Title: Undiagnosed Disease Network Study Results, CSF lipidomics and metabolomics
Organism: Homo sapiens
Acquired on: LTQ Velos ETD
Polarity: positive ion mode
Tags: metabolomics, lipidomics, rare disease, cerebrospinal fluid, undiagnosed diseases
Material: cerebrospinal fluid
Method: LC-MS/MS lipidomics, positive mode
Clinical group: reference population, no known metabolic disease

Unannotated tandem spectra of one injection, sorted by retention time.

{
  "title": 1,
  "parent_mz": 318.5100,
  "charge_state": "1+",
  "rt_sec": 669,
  "peaks": [[301.228, 18], [300.312, 10], [239.299, 58], [234.996, 5], [202.250, 5], [171.129, 6], [169.162, 12], [157.052, 11], [142.183, 5], [111.134, 100], [95.118, 94], [77.102, 13]]
}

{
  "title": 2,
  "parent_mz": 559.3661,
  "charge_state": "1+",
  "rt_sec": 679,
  "peaks": [[542.303, 90], [541.288, 100], [527.190, 23], [503.271, 96], [501.364, 43], [499.258, 36], [475.050, 17], [474.231, 19], [447.255, 34], [438.052, 20], [424.179, 27], [414.457, 23], [380.936, 16], [353.199, 20], [351.152, 23], [303.132, 17], [281.127, 20], [255.302, 15]]
}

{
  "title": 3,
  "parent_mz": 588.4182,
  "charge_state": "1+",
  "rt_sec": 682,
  "peaks": [[571.474, 100], [570.461, 85], [569.547, 36], [553.329, 40], [552.371, 35], [544.269, 15], [531.256, 15], [530.389, 34], [529.439, 31], [528.378, 52], [527.522, 18], [506.424, 19], [504.178, 16], [503.264, 33], [501.466, 47], [493.158, 19], [473.191, 21], [357.276, 17]]
}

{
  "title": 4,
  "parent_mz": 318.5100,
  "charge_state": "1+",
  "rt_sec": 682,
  "peaks": [[315.352, 5], [301.149, 25], [300.324, 7], [260.181, 6], [259.023, 6], [250.291, 6], [243.003, 6], [235.223, 4], [195.228, 4], [135.093, 5], [106.126, 9], [96.107, 15], [95.057, 100]]
}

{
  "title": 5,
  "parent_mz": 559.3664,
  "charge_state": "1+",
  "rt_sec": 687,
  "peaks": [[542.908, 5], [527.034, 4], [526.366, 5], [503.214, 100], [447.156, 6], [360.365, 4], [352.676, 4], [185.040, 4], [183.990, 4], [161.047, 5], [146.083, 4], [122.146, 4], [100.922, 3]]
}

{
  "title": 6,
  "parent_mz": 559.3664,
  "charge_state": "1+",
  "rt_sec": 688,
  "peaks": [[550.519, 4], [542.498, 10], [541.324, 34], [527.047, 3], [524.221, 2], [523.210, 3], [503.248, 100], [502.256, 2], [501.193, 2], [499.489, 3], [498.859, 4], [444.146, 3], [439.138, 2], [436.304, 2], [429.244, 2], [425.249, 2], [371.054, 2], [240.886, 2]]
}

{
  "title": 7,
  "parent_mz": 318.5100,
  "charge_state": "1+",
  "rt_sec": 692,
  "peaks": [[301.285, 48], [300.252, 32], [282.344, 12], [277.885, 21], [255.157, 20], [201.091, 8], [199.148, 7], [186.800, 14], [182.038, 14], [169.203, 13], [157.196, 20], [126.153, 8], [125.121, 7], [111.132, 100], [101.125, 16], [98.981, 8], [77.110, 11]]
}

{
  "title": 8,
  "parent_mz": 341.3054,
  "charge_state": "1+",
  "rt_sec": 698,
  "peaks": [[341.302, 100], [285.292, 38], [267.284, 18], [249.287, 5], [215.214, 1], [193.188, 1], [179.190, 1], [165.213, 2], [153.163, 1], [151.180, 3], [137.154, 5], [125.134, 2], [123.127, 10], [111.120, 8], [103.127, 1], [95.110, 14], [89.089, 1], [81.114, 9]]
}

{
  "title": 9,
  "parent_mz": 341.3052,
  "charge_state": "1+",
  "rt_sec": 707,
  "peaks": [[323.252, 13], [285.225, 100], [267.236, 51], [253.188, 4], [249.299, 14], [193.146, 4], [165.178, 5], [151.197, 7], [137.106, 16], [125.090, 5], [123.089, 26], [111.099, 20], [109.083, 28], [97.046, 38], [95.101, 42], [85.073, 11], [83.093, 18], [81.069, 24]]
}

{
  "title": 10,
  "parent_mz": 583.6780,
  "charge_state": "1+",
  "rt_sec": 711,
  "peaks": [[575.408, 25], [566.440, 59], [565.445, 63], [553.265, 35], [551.317, 23], [547.227, 22], [546.268, 26], [538.788, 23], [527.240, 26], [525.301, 100], [524.349, 34], [523.174, 74], [521.091, 22], [499.055, 43], [497.954, 19], [395.264, 33], [339.076, 20], [219.184, 44]]
}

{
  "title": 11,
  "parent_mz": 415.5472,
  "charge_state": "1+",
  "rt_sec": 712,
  "peaks": [[116.023, 1], [115.066, 100]]
}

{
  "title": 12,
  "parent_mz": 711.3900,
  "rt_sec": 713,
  "peaks": [[693.277, 8], [679.390, 3], [675.463, 3], [672.994, 2], [667.427, 10], [653.342, 100], [651.228, 8], [625.683, 3], [623.524, 6], [593.277, 2], [581.354, 3], [459.215, 7], [385.386, 8], [353.257, 3], [341.369, 8], [309.075, 4], [265.123, 4], [177.185, 4]]
}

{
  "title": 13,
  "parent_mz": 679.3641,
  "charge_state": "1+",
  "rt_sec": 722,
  "peaks": [[679.355, 100], [662.485, 45], [661.553, 33], [660.884, 13], [653.098, 5], [631.337, 10], [619.277, 44], [616.205, 6], [561.314, 7], [556.230, 6], [507.325, 24], [379.317, 19], [374.359, 15], [367.438, 5], [362.968, 10], [353.297, 8], [275.023, 8], [244.104, 8]]
}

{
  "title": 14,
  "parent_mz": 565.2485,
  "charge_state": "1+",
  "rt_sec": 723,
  "peaks": [[509.134, 100], [453.072, 6], [335.141, 18], [279.068, 6], [271.200, 10], [243.148, 1], [241.180, 4], [215.099, 4], [159.078, 1]]
}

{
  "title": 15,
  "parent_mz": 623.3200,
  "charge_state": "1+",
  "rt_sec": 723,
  "peaks": [[623.318, 100], [566.252, 1], [435.161, 12], [434.159, 20], [433.155, 10], [379.098, 1], [378.096, 2], [377.093, 2], [322.034, 1], [321.030, 1], [296.114, 1], [295.110, 1], [244.998, 2], [239.048, 1], [190.168, 1], [189.165, 1], [148.120, 2], [147.117, 3]]
}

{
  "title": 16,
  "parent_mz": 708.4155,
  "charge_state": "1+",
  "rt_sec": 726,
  "peaks": [[702.565, 32], [691.452, 41], [690.314, 64], [673.832, 17], [664.183, 39], [657.424, 17], [650.099, 22], [648.476, 31], [646.439, 19], [635.382, 20], [626.384, 28], [623.195, 34], [622.391, 34], [621.440, 100], [588.501, 24], [579.403, 21], [506.964, 18], [413.332, 22]]
}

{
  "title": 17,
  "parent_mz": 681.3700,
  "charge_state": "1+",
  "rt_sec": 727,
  "peaks": [[673.114, 8], [664.574, 5], [663.655, 14], [662.875, 4], [643.550, 4], [639.315, 4], [637.395, 5], [625.533, 5], [623.227, 8], [622.328, 100], [621.266, 37], [618.264, 4], [596.611, 4], [595.953, 11], [593.607, 4], [565.295, 4], [551.467, 5], [447.478, 4]]
}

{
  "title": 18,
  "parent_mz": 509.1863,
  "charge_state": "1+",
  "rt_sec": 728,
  "peaks": [[460.073, 11], [459.310, 1], [453.111, 100], [397.019, 5], [297.087, 2], [279.072, 8], [241.057, 1], [238.054, 2], [237.089, 2], [223.034, 12]]
}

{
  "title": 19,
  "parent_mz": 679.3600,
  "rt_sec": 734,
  "peaks": [[662.460, 100], [661.463, 62], [647.819, 9], [623.557, 14], [621.776, 14], [620.919, 11], [619.271, 55], [616.364, 11], [597.298, 9], [594.879, 20], [594.252, 12], [549.076, 12], [546.331, 9], [455.508, 16], [363.234, 11], [335.117, 9], [285.220, 11], [267.298, 9]]
}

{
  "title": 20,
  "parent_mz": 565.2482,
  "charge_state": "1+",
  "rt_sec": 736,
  "peaks": [[548.319, 3], [547.339, 12], [546.392, 3], [533.606, 3], [532.589, 6], [521.115, 2], [509.193, 100], [508.241, 4], [507.225, 5], [506.154, 3], [505.290, 5], [480.539, 3], [453.242, 8], [335.191, 24], [279.057, 7], [271.170, 16], [241.213, 6], [215.182, 5]]
}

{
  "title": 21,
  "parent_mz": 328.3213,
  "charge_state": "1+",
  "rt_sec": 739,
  "peaks": [[311.224, 3], [310.026, 1], [283.880, 2], [283.267, 100], [90.104, 4]]
}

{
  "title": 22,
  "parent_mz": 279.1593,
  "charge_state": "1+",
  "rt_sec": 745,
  "peaks": [[279.157, 4], [149.024, 100]]
}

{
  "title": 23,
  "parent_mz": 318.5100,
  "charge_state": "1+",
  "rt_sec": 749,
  "peaks": [[301.126, 100], [300.224, 26], [283.129, 10], [261.029, 8], [259.822, 4], [258.877, 10], [255.281, 7], [243.090, 12], [235.215, 5], [233.190, 7], [203.075, 9], [169.171, 10], [157.130, 26], [137.144, 5], [113.109, 6], [111.109, 12], [109.118, 7], [99.107, 13]]
}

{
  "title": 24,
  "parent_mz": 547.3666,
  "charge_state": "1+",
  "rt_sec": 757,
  "peaks": [[547.367, 100], [530.336, 91], [529.349, 88], [528.582, 27], [515.419, 11], [512.333, 8], [511.366, 10], [503.411, 7], [489.184, 15], [487.218, 28], [473.318, 6], [461.880, 12], [459.319, 12], [433.275, 6], [431.266, 6], [399.162, 6], [311.084, 6], [265.190, 6]]
}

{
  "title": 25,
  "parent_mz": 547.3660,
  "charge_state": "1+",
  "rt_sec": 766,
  "peaks": [[530.421, 100], [529.480, 71], [528.723, 13], [515.519, 9], [512.287, 11], [511.231, 17], [503.381, 14], [489.114, 32], [488.063, 8], [487.278, 32], [485.410, 8], [473.335, 7], [463.134, 22], [462.149, 9], [459.252, 6], [419.216, 7], [417.289, 13], [357.255, 7]]
}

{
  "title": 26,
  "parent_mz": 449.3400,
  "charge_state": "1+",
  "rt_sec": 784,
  "peaks": [[449.344, 100], [432.292, 15], [431.273, 94], [421.498, 19], [417.382, 9], [413.398, 11], [407.341, 12], [405.271, 13], [393.325, 13], [391.129, 24], [389.230, 28], [387.323, 9], [365.040, 12], [361.278, 18], [307.352, 16], [291.271, 24], [289.207, 19], [141.160, 27]]
}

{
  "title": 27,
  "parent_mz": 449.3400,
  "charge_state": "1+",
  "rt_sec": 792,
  "peaks": [[429.173, 71], [341.942, 77], [314.035, 68], [298.249, 84], [228.775, 75], [186.046, 78], [164.150, 100], [141.148, 72], [138.024, 75], [128.954, 86], [122.890, 77], [109.102, 99], [102.076, 85]]
}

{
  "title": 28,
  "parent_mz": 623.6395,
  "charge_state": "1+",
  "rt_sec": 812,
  "peaks": [[623.641, 9], [525.603, 3], [323.166, 6], [304.148, 1], [303.143, 2], [291.139, 13], [272.122, 5], [242.115, 2], [231.118, 2], [230.112, 4], [226.132, 3], [225.129, 100], [224.122, 3], [165.107, 3], [164.101, 12]]
}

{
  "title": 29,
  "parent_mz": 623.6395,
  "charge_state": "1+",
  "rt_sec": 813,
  "peaks": [[591.576, 4], [565.580, 2], [526.261, 2], [525.582, 77], [323.157, 36], [304.129, 4], [302.898, 9], [292.113, 2], [291.135, 43], [272.086, 32], [242.167, 2], [231.086, 4], [230.097, 10], [226.179, 4], [225.147, 100], [224.099, 3], [165.091, 7], [164.092, 17]]
}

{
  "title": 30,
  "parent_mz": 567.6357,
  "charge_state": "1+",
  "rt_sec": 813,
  "peaks": [[567.636, 100], [535.611, 1], [503.584, 1], [502.579, 1], [268.165, 2], [267.162, 49], [266.155, 4], [238.157, 1], [235.135, 8], [234.129, 22], [233.123, 2], [219.106, 1], [216.096, 1], [206.134, 2], [203.109, 2], [202.103, 15], [201.097, 5], [174.108, 2]]
}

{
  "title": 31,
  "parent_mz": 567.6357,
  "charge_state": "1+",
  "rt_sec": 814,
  "peaks": [[550.337, 9], [549.238, 15], [535.575, 16], [534.531, 10], [509.191, 10], [507.284, 14], [503.611, 10], [368.427, 50], [268.231, 15], [267.143, 100], [238.151, 27], [235.087, 16], [234.113, 23], [206.184, 11], [203.074, 10], [202.170, 26], [201.112, 9]]
}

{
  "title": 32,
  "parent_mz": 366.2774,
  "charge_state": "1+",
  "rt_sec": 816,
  "peaks": [[349.245, 5], [348.175, 14], [309.224, 1], [306.274, 3], [303.075, 1], [279.134, 2], [278.099, 1], [246.190, 1], [229.158, 20], [211.196, 30], [209.171, 2], [204.145, 1], [121.930, 1], [121.023, 100], [89.010, 5]]
}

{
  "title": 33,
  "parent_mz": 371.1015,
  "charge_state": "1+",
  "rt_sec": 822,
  "peaks": [[355.070, 84], [339.039, 4], [299.062, 6], [285.010, 100], [281.052, 12], [268.978, 4], [267.000, 63], [255.121, 1], [209.078, 1], [149.045, 5], [133.086, 2], [123.041, 1], [106.086, 1], [91.058, 1]]
}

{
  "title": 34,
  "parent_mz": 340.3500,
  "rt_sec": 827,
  "peaks": [[323.302, 34], [322.333, 100], [305.319, 18], [304.311, 56], [303.333, 2], [283.297, 3], [269.278, 4], [255.248, 4], [241.225, 3], [227.218, 4], [199.229, 2], [185.212, 2], [184.217, 2], [164.197, 2], [150.171, 2], [111.113, 2], [97.111, 3], [95.115, 2]]
}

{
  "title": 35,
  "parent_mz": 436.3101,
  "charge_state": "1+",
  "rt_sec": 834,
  "peaks": [[436.311, 81], [394.300, 19], [376.289, 100], [98.975, 4]]
}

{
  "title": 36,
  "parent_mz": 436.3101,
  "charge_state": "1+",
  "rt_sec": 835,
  "peaks": [[427.855, 2], [419.319, 5], [418.341, 12], [400.970, 2], [400.087, 2], [394.440, 3], [393.079, 2], [391.295, 12], [390.140, 2], [380.356, 1], [379.006, 2], [378.243, 2], [377.232, 12], [376.322, 100], [352.063, 1], [351.103, 2], [157.096, 1], [141.050, 1]]
}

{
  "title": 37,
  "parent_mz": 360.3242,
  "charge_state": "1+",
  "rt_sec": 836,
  "peaks": [[343.154, 100], [342.161, 21], [325.186, 16], [324.352, 9], [303.208, 7], [300.150, 5], [283.119, 6], [275.998, 5], [274.975, 7], [241.163, 5]]
}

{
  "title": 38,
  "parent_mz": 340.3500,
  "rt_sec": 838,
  "peaks": [[323.335, 100], [322.329, 11], [305.318, 44], [304.373, 5], [303.306, 4], [284.213, 5], [282.963, 2], [281.119, 2], [280.195, 3], [270.271, 3], [256.280, 3], [255.200, 3], [227.227, 2], [213.187, 2], [209.074, 2], [186.229, 2], [185.170, 3], [178.212, 2]]
}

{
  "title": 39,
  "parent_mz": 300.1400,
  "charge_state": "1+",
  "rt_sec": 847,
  "peaks": [[283.221, 100], [282.146, 31], [281.164, 8], [269.020, 4], [265.259, 5], [264.274, 4], [258.015, 8], [254.170, 17], [253.243, 4], [242.884, 3], [241.988, 9], [241.106, 4], [240.022, 15], [215.145, 4], [199.101, 5], [168.089, 5], [165.127, 4], [123.004, 3]]
}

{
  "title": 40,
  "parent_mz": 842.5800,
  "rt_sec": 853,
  "peaks": [[825.482, 24], [824.471, 31], [807.347, 12], [795.539, 13], [784.520, 18], [780.053, 13], [761.418, 17], [757.439, 80], [756.474, 42], [668.481, 17], [624.196, 100], [579.546, 19], [535.581, 37], [519.372, 21], [438.389, 14], [387.218, 13], [352.397, 34], [221.115, 23]]
}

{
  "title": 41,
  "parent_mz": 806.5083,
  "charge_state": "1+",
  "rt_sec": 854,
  "peaks": [[806.498, 100], [589.098, 1], [588.326, 38], [370.144, 17], [241.162, 3]]
}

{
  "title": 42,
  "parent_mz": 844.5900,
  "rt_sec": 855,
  "peaks": [[827.194, 79], [812.430, 47], [788.446, 49], [785.960, 76], [785.111, 61], [782.467, 46], [762.121, 53], [759.376, 64], [714.604, 83], [674.348, 47], [644.261, 75], [626.138, 58], [625.522, 55], [609.525, 100], [590.592, 41], [438.313, 80], [414.086, 62], [408.319, 86]]
}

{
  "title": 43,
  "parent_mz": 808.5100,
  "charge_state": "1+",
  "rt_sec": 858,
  "peaks": [[808.516, 100], [590.348, 9], [589.345, 10], [588.342, 3], [372.180, 4], [371.178, 14], [370.175, 14], [242.160, 2], [241.157, 4], [220.178, 3], [219.175, 4], [153.011, 1], [152.007, 7]]
}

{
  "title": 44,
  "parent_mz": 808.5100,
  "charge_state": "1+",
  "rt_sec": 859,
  "peaks": [[808.520, 100], [590.341, 18], [589.373, 27], [588.364, 10], [372.249, 3], [371.177, 11], [370.165, 10], [242.132, 2], [241.125, 2]]
}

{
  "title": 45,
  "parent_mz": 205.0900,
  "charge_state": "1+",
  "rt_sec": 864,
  "peaks": [[205.087, 100], [106.009, 8]]
}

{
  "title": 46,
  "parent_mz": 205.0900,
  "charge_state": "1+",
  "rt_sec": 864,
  "peaks": [[200.767, 5], [187.008, 33], [177.145, 11], [164.095, 1], [163.114, 5], [149.128, 100], [146.921, 7], [145.144, 6], [122.999, 3], [122.030, 4], [121.125, 1], [116.995, 1], [104.118, 3], [97.136, 3]]
}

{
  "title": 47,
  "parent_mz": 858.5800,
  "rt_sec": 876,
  "peaks": [[841.780, 55], [841.108, 29], [840.290, 81], [826.746, 55], [823.243, 22], [812.731, 100], [802.723, 30], [800.901, 35], [799.943, 32], [798.406, 73], [792.256, 27], [784.517, 29], [776.828, 26], [773.224, 74], [764.815, 23], [757.023, 27], [581.126, 22], [548.136, 27]]
}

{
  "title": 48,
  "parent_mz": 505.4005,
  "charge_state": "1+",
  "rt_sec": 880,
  "peaks": [[505.394, 100], [496.971, 42], [496.287, 8], [488.303, 40], [487.236, 55], [485.261, 7], [469.367, 10], [461.111, 15], [459.529, 8], [447.304, 21], [445.190, 25], [443.081, 7], [431.245, 7], [421.166, 7], [420.018, 10], [407.327, 14], [385.166, 7], [207.204, 7]]
}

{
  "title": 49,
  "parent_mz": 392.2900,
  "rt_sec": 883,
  "peaks": [[390.715, 9], [340.679, 8], [332.346, 8], [270.214, 8], [174.844, 9], [162.097, 7], [151.961, 8], [124.157, 7], [120.888, 10], [91.098, 100]]
}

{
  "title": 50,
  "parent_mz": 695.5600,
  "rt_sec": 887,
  "peaks": [[677.519, 3], [639.410, 2], [637.383, 2], [635.435, 1], [634.578, 1], [610.299, 2], [596.551, 2], [595.458, 100], [555.449, 14], [512.496, 3], [467.353, 17], [394.330, 5], [338.316, 4], [312.283, 87], [302.182, 22], [255.221, 7], [202.108, 4], [184.135, 19]]
}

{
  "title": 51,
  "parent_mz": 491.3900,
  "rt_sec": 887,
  "peaks": [[476.013, 10], [467.767, 10], [431.119, 10], [371.163, 55], [357.149, 24], [339.902, 8], [327.347, 9], [281.234, 9], [245.108, 12], [191.112, 13], [190.109, 100], [164.921, 26], [144.895, 10], [128.952, 10], [106.940, 8], [93.111, 10]]
}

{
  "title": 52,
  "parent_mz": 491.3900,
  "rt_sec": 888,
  "peaks": [[483.027, 49], [482.280, 16], [474.325, 55], [473.306, 100], [463.112, 13], [459.295, 17], [456.209, 21], [447.249, 13], [435.255, 14], [433.181, 45], [432.159, 27], [431.099, 57], [429.347, 13], [417.308, 17], [405.908, 16], [403.229, 18], [371.157, 18], [190.177, 17]]
}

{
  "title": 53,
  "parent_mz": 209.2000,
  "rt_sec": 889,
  "peaks": [[191.124, 100], [181.071, 3], [180.146, 1], [177.130, 4], [173.178, 2], [167.051, 49], [165.141, 1], [163.163, 8], [151.199, 4], [148.973, 71], [135.120, 4], [120.993, 3], [109.120, 2]]
}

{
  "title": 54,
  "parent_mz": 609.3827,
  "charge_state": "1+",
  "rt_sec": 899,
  "peaks": [[609.376, 100], [592.338, 30], [591.448, 55], [590.753, 17], [573.132, 14], [565.447, 11], [553.394, 35], [551.428, 15], [550.654, 13], [549.163, 43], [535.378, 10], [527.281, 9], [524.186, 10], [475.276, 71], [419.273, 64], [365.167, 9], [363.114, 17], [283.205, 13]]
}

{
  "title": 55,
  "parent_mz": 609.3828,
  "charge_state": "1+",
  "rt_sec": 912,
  "peaks": [[609.390, 100], [592.427, 35], [591.317, 67], [566.519, 9], [565.153, 10], [552.231, 9], [551.288, 33], [549.256, 60], [535.250, 9], [527.214, 9], [525.051, 14], [524.051, 18], [521.024, 9], [489.395, 12], [475.274, 9], [423.222, 10], [355.091, 18], [283.123, 12]]
}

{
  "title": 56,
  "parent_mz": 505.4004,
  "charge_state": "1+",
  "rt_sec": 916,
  "peaks": [[505.395, 62], [497.449, 13], [496.843, 13], [488.398, 25], [487.356, 100], [462.466, 9], [447.215, 9], [445.205, 15], [431.285, 7], [423.350, 7], [420.662, 12], [417.396, 8], [415.196, 7], [395.279, 7], [387.214, 13], [371.243, 13], [283.111, 14], [187.143, 7]]
}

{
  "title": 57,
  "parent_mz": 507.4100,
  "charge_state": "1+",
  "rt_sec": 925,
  "peaks": [[507.407, 18], [489.952, 23], [488.949, 100], [460.941, 21], [447.146, 16], [424.986, 15], [420.068, 13], [371.165, 16], [343.015, 19], [311.279, 14], [283.926, 13], [243.018, 22], [240.938, 41], [225.007, 14], [221.038, 12], [173.952, 50], [164.924, 19], [123.041, 12]]
}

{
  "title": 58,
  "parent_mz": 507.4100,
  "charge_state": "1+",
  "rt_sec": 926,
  "peaks": [[499.188, 19], [490.251, 29], [489.313, 100], [471.308, 26], [464.351, 13], [463.298, 19], [451.313, 13], [450.177, 17], [449.138, 35], [448.263, 47], [447.223, 77], [433.189, 14], [423.079, 19], [422.211, 11], [395.214, 36], [377.244, 11], [253.096, 32], [243.041, 14]]
}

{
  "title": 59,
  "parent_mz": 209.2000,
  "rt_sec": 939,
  "peaks": [[192.145, 1], [191.155, 100], [182.227, 29], [173.178, 4], [167.050, 49], [151.126, 6], [149.084, 82], [139.132, 22], [137.178, 1], [135.140, 4], [127.007, 1], [121.087, 1], [113.148, 3], [111.136, 1], [109.135, 2], [100.135, 5], [99.124, 1]]
}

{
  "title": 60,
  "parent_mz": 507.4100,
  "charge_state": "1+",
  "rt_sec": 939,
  "peaks": [[489.951, 17], [488.950, 100], [424.991, 20], [407.963, 15], [405.253, 14], [371.165, 19], [351.954, 18], [343.017, 25], [282.979, 22], [271.048, 24], [253.039, 18], [243.017, 32], [240.937, 35], [238.981, 16], [225.008, 29], [173.951, 52], [131.061, 14], [105.033, 14]]
}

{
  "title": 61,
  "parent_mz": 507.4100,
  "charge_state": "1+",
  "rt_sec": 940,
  "peaks": [[490.296, 25], [489.308, 100], [471.563, 20], [462.306, 26], [449.784, 14], [449.107, 54], [448.260, 45], [447.224, 92], [445.053, 14], [423.064, 27], [421.959, 15], [419.344, 22], [406.989, 16], [395.155, 30], [393.277, 20], [351.201, 15], [321.238, 16], [225.096, 29]]
}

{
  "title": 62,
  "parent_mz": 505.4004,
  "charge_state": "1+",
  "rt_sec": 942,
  "peaks": [[505.404, 99], [497.112, 41], [488.343, 53], [487.342, 100], [475.853, 30], [455.497, 23], [447.120, 21], [445.186, 73], [429.274, 13], [421.130, 56], [419.374, 20], [411.818, 13], [410.344, 20], [375.347, 19], [357.157, 14], [333.184, 12], [299.144, 23], [210.957, 12]]
}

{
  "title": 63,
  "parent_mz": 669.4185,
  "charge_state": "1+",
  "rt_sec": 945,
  "peaks": [[652.562, 11], [651.399, 52], [633.406, 18], [613.432, 31], [611.325, 100], [609.425, 11], [593.630, 12], [584.154, 17], [583.182, 10], [581.426, 14], [573.616, 12], [548.353, 12], [475.190, 10], [470.545, 12], [469.359, 10], [465.447, 11], [437.325, 11], [368.936, 11]]
}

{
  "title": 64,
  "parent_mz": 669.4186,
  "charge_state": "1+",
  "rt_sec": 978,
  "peaks": [[612.369, 9], [611.366, 22], [556.303, 23], [555.302, 92], [500.243, 25], [499.241, 100], [445.990, 4], [443.165, 8], [410.698, 5], [373.402, 5], [283.262, 8], [264.270, 5], [262.705, 4], [215.248, 4], [183.072, 4], [127.950, 5], [105.142, 5], [92.890, 4]]
}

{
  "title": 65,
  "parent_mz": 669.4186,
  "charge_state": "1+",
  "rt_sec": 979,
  "peaks": [[652.147, 5], [651.283, 8], [639.434, 4], [633.431, 3], [631.358, 3], [624.822, 3], [613.375, 7], [611.442, 100], [609.241, 14], [592.490, 2], [581.418, 2], [571.573, 4], [539.380, 2], [532.550, 5], [525.533, 3], [367.179, 3], [345.180, 2], [329.224, 3]]
}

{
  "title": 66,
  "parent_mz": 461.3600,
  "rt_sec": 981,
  "peaks": [[443.459, 2], [403.189, 2], [331.163, 1], [321.261, 29], [307.155, 38], [303.118, 84], [289.079, 100], [287.342, 2], [167.039, 2], [155.100, 63], [148.975, 9], [141.122, 86], [99.083, 48], [85.112, 35]]
}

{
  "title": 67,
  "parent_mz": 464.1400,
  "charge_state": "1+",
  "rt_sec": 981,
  "peaks": [[431.088, 24], [422.322, 6], [404.320, 40], [361.027, 59], [359.029, 10], [343.016, 100], [342.017, 13], [341.018, 13], [267.706, 5], [267.066, 6], [264.267, 7], [255.092, 7], [214.245, 5], [149.046, 18], [128.888, 4], [128.886, 4], [118.070, 6]]
}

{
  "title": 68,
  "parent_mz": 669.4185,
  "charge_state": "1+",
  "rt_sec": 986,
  "peaks": [[651.417, 11], [613.454, 7], [611.435, 100], [566.226, 4], [547.369, 7], [531.197, 6], [457.849, 5], [453.366, 6], [447.159, 5], [409.362, 6], [372.301, 5], [369.826, 4], [369.158, 4], [325.224, 4], [311.028, 5], [239.094, 5], [221.221, 8], [161.098, 5]]
}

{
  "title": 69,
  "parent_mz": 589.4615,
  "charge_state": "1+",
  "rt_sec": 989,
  "peaks": [[589.467, 43], [572.504, 5], [571.668, 17], [570.922, 10], [557.607, 3], [553.156, 4], [545.280, 5], [543.612, 3], [531.439, 100], [530.405, 3], [529.213, 11], [517.306, 3], [495.242, 3], [470.339, 3], [469.391, 13], [459.316, 5], [357.237, 4], [255.125, 3]]
}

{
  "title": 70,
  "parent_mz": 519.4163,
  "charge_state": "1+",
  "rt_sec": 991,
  "peaks": [[510.495, 15], [502.336, 21], [501.313, 100], [484.239, 9], [483.207, 14], [475.104, 9], [473.843, 11], [463.566, 10], [461.089, 35], [460.119, 17], [459.167, 41], [457.325, 11], [445.280, 17], [434.442, 18], [431.202, 14], [407.379, 12], [387.233, 15], [361.135, 10]]
}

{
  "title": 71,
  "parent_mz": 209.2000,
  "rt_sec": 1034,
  "peaks": [[191.036, 100], [182.167, 38], [181.165, 6], [177.140, 6], [173.222, 2], [171.137, 2], [167.051, 46], [166.114, 5], [163.146, 5], [153.171, 8], [151.173, 7], [149.926, 2], [149.016, 89], [147.057, 2], [139.081, 20], [135.163, 4], [133.072, 2], [113.093, 4]]
}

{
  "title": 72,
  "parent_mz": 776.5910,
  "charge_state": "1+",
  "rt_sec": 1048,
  "peaks": [[759.591, 47], [758.576, 28], [742.678, 6], [741.574, 16], [740.594, 30], [718.614, 20], [717.202, 14], [691.572, 11], [688.490, 8], [614.630, 19], [596.536, 34], [591.409, 6], [577.795, 6], [492.390, 23], [448.270, 100], [392.428, 15], [262.266, 6], [183.987, 5]]
}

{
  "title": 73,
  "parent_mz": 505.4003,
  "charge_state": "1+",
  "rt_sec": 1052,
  "peaks": [[505.398, 96], [497.141, 38], [488.382, 61], [487.330, 45], [470.220, 10], [449.387, 12], [447.181, 16], [445.409, 26], [424.151, 9], [423.127, 9], [421.076, 10], [419.873, 22], [417.263, 12], [404.667, 100], [387.284, 11], [385.377, 9], [364.825, 15], [230.195, 9]]
}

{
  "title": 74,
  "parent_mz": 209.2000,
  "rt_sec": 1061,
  "peaks": [[206.224, 2], [192.065, 3], [191.143, 100], [182.169, 49], [177.015, 1], [173.210, 4], [166.987, 52], [153.172, 7], [151.094, 7], [149.024, 93], [139.065, 30], [135.113, 4], [127.156, 1], [113.133, 2], [95.107, 2]]
}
